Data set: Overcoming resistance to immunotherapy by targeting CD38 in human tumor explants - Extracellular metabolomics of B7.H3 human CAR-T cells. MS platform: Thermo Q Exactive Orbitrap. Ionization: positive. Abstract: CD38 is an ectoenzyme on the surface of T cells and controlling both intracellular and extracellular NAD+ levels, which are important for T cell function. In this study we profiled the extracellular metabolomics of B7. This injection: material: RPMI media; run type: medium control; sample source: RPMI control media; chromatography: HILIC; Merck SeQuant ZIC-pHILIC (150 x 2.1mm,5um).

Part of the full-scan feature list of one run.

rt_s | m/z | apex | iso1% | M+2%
429 | 303.056 | 8.3e5 | - | -
429 | 327.098 | 6.3e5 | - | -
429 | 432.087 | 4.7e5 | - | -
429 | 311.147 | 4.1e5 | - | -
429 | 582.273 | 3.9e5 | - | -
429 | 322.088 | 3.7e5 | - | -
429 | 212.103 | 3.6e5 | - | -
430 | 141.066 | 2.4e6 | - | -
430 | 192.075 | 2.2e6 | - | -
430 | 119.016 | 1.5e6 | - | -
430 | 118.081 | 1.3e6 | - | -
430 | 123.055 | 1.2e6 | - | -
430 | 171.077 | 1.2e6 | - | -
430 | 118.052 | 1.1e6 | - | -
430 | 289.090 | 9.9e5 | - | -
430 | 144.066 | 6.6e5 | - | -
430 | 286.033 | 6.4e5 | - | -
430 | 307.115 | 5.4e5 | - | -
430 | 358.125 | 4.7e5 | - | -
430 | 152.032 | 4.7e5 | - | -
430 | 284.134 | 4.5e5 | - | -
430 | 287.087 | 4.4e5 | - | -
430 | 136.043 | 4.0e5 | - | -
431 | 190.108 | 3.4e6 | 9 | -
431 | 230.114 | 3.3e6 | - | -
431 | 171.090 | 3.2e6 | - | -
431 | 118.083 | 2.7e6 | - | -
431 | 201.087 | 2.2e6 | 10 | -
431 | 395.098 | 1.1e6 | - | -
431 | 224.039 | 9.9e5 | - | -
431 | 242.114 | 9.4e5 | - | -
431 | 175.108 | 8.5e5 | - | -
431 | 160.097 | 7.9e5 | - | -
431 | 198.077 | 6.0e5 | - | -
431 | 272.135 | 4.0e5 | - | -
431 | 397.093 | 3.8e5 | - | -
431 | 284.113 | 3.5e5 | - | -
432 | 257.077 | 2.2e6 | - | -
432 | 84.045 | 2.2e6 | - | -
432 | 96.081 | 2.1e6 | - | -
432 | 109.076 | 1.6e6 | - | -
432 | 295.129 | 1.4e6 | - | -
432 | 283.117 | 9.7e5 | - | -
432 | 72.083 | 6.8e5 | - | -
432 | 259.093 | 5.0e5 | - | -
432 | 72.083 | 4.9e5 | - | -
432 | 96.068 | 4.8e5 | - | -
432 | 154.050 | 4.6e5 | - | -
432 | 184.072 | 4.5e5 | - | -
432 | 317.098 | 4.4e5 | - | -
432 | 121.040 | 4.3e5 | - | -
432 | 361.140 | 4.2e5 | - | -
432 | 347.091 | 3.7e5 | - | -
432 | 132.066 | 3.7e5 | - | -
432 | 174.088 | 3.5e5 | - | -
433 | 123.097 | 8.6e5 | - | -
433 | 267.123 | 6.6e5 | - | -
433 | 186.076 | 5.5e5 | - | -
433 | 80.050 | 4.3e5 | - | -
433 | 369.093 | 4.1e5 | - | -
433 | 215.103 | 3.8e5 | - | -
433 | 220.082 | 3.6e5 | - | -
435 | 156.102 | 3.6e6 | 11 | -
435 | 116.065 | 2.7e6 | - | -
435 | 159.113 | 1.9e6 | - | -
435 | 117.068 | 1.1e6 | - | -
435 | 303.082 | 8.7e5 | - | -
435 | 216.098 | 6.0e5 | - | -
436 | 84.044 | 2.6e6 | - | -
436 | 116.037 | 2.0e6 | - | -
436 | 300.105 | 1.7e6 | - | -
436 | 198.088 | 1.6e6 | - | -
436 | 126.103 | 1.6e6 | - | -
436 | 335.106 | 1.4e6 | - | -
436 | 187.144 | 1.0e6 | - | -
436 | 113.071 | 9.6e5 | - | -
436 | 232.118 | 9.1e5 | - | -
436 | 152.082 | 8.4e5 | - | -
436 | 118.122 | 7.0e5 | - | -
436 | 137.046 | 6.8e5 | - | -
436 | 145.097 | 6.2e5 | - | -
436 | 138.066 | 6.1e5 | - | -
436 | 118.101 | 5.8e5 | - | -
436 | 217.082 | 4.8e5 | - | -
436 | 336.176 | 4.8e5 | - | -
436 | 215.139 | 4.3e5 | - | -
436 | 243.098 | 3.9e5 | - | -
437 | 245.150 | 1.9e6 | - | -
437 | 242.102 | 9.1e5 | - | -
437 | 245.125 | 6.6e5 | - | -
437 | 187.108 | 5.4e5 | - | -
437 | 214.108 | 4.0e5 | - | -
438 | 127.050 | 1.9e6 | - | -
438 | 103.039 | 1.4e6 | - | -
438 | 382.097 | 7.5e5 | - | -
438 | 142.086 | 3.9e5 | - | -
439 | 85.029 | 8.1e5 | - | -
439 | 90.055 | 7.4e5 | - | -
439 | 231.134 | 7.0e5 | - | -
439 | 186.149 | 5.7e5 | - | -
